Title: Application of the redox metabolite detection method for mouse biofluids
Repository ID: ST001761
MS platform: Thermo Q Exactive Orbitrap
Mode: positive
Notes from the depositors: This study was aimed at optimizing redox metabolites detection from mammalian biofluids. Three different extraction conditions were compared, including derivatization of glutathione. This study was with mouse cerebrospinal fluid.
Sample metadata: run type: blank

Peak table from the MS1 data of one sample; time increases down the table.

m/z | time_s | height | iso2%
231.159 | 295 | 4.6e4 | -
240.142 | 295 | 4.3e4 | -
158.081 | 295 | 3.7e4 | -
212.077 | 296 | 5.8e4 | -
138.091 | 296 | 3.6e4 | -
364.136 | 298 | 5.1e4 | -
123.092 | 298 | 4.3e4 | -
115.075 | 298 | 4.0e4 | -
196.126 | 298 | 3.4e4 | -
145.170 | 298 | 3.4e4 | -
291.253 | 298 | 3.3e4 | -
131.118 | 298 | 3.2e4 | -
851.787 | 299 | 6.6e4 | -
74.098 | 299 | 4.7e4 | -
339.620 | 299 | 4.6e4 | -
205.144 | 299 | 4.1e4 | -
834.752 | 299 | 3.3e4 | -
316.284 | 301 | 4.4e4 | -
657.585 | 301 | 4.2e4 | -
247.226 | 301 | 4.2e4 | -
118.068 | 301 | 3.8e4 | -
332.999 | 302 | 4.4e4 | -
354.285 | 302 | 3.7e4 | -
577.413 | 302 | 3.7e4 | -
227.200 | 302 | 3.2e4 | -
190.104 | 304 | 6.0e4 | -
246.242 | 304 | 4.9e4 | -
284.331 | 304 | 4.1e4 | -
400.254 | 304 | 3.8e4 | -
126.066 | 304 | 3.4e4 | -
638.570 | 304 | 3.3e4 | -
364.342 | 305 | 4.2e4 | -
603.465 | 305 | 3.6e4 | -
226.159 | 305 | 3.4e4 | -
232.155 | 305 | 3.3e4 | -
238.092 | 307 | 3.7e4 | -
533.387 | 307 | 3.6e4 | -
238.155 | 307 | 3.5e4 | -
301.293 | 308 | 4.6e4 | -
682.596 | 308 | 4.0e4 | -
198.112 | 308 | 3.9e4 | -
206.067 | 308 | 3.9e4 | -
334.338 | 308 | 3.9e4 | -
283.175 | 308 | 3.6e4 | -
189.148 | 308 | 3.3e4 | -
535.265 | 308 | 3.0e4 | -
736.541 | 308 | 2.8e4 | -
471.105 | 310 | 4.7e4 | -
421.321 | 310 | 4.5e4 | -
111.055 | 310 | 3.5e4 | -
116.016 | 310 | 3.1e4 | -
200.164 | 311 | 4.5e4 | -
183.101 | 311 | 3.9e4 | -
405.299 | 311 | 3.7e4 | -
686.200 | 311 | 3.7e4 | -
232.040 | 311 | 3.2e4 | -
158.081 | 313 | 3.5e4 | -
410.186 | 313 | 3.2e4 | -
621.439 | 313 | 3.1e4 | -
160.181 | 313 | 2.9e4 | -
378.357 | 313 | 2.9e4 | -
305.268 | 314 | 5.2e4 | -
138.091 | 314 | 4.6e4 | -
127.098 | 314 | 3.6e4 | -
663.453 | 314 | 3.4e4 | -
182.129 | 314 | 3.0e4 | -
171.106 | 316 | 6.8e4 | -
300.201 | 316 | 5.7e4 | -
205.137 | 316 | 4.8e4 | -
417.376 | 316 | 4.8e4 | -
153.102 | 316 | 4.2e4 | -
273.253 | 316 | 3.5e4 | -
89.071 | 317 | 4.3e4 | -
302.305 | 317 | 3.8e4 | -
185.154 | 317 | 3.5e4 | -
223.064 | 319 | 3.2e4 | -
74.098 | 320 | 5.1e4 | -
685.202 | 320 | 5.0e4 | -
270.315 | 320 | 4.1e4 | -
574.494 | 320 | 4.0e4 | -
422.338 | 320 | 3.7e4 | -
103.956 | 320 | 3.4e4 | -
158.118 | 322 | 4.3e4 | -
168.138 | 322 | 4.3e4 | -
404.191 | 322 | 3.6e4 | -
126.066 | 322 | 3.2e4 | -
212.177 | 323 | 6.6e4 | -
758.219 | 323 | 5.1e4 | -
240.180 | 323 | 4.8e4 | -
159.157 | 323 | 4.6e4 | -
580.322 | 323 | 4.3e4 | -
173.154 | 323 | 4.2e4 | -
170.118 | 323 | 3.9e4 | -
685.615 | 323 | 3.2e4 | -
430.389 | 325 | 4.7e4 | -
305.251 | 325 | 4.1e4 | -
125.096 | 325 | 3.9e4 | -
164.118 | 325 | 3.7e4 | -
157.097 | 325 | 3.5e4 | -
118.065 | 325 | 3.3e4 | -
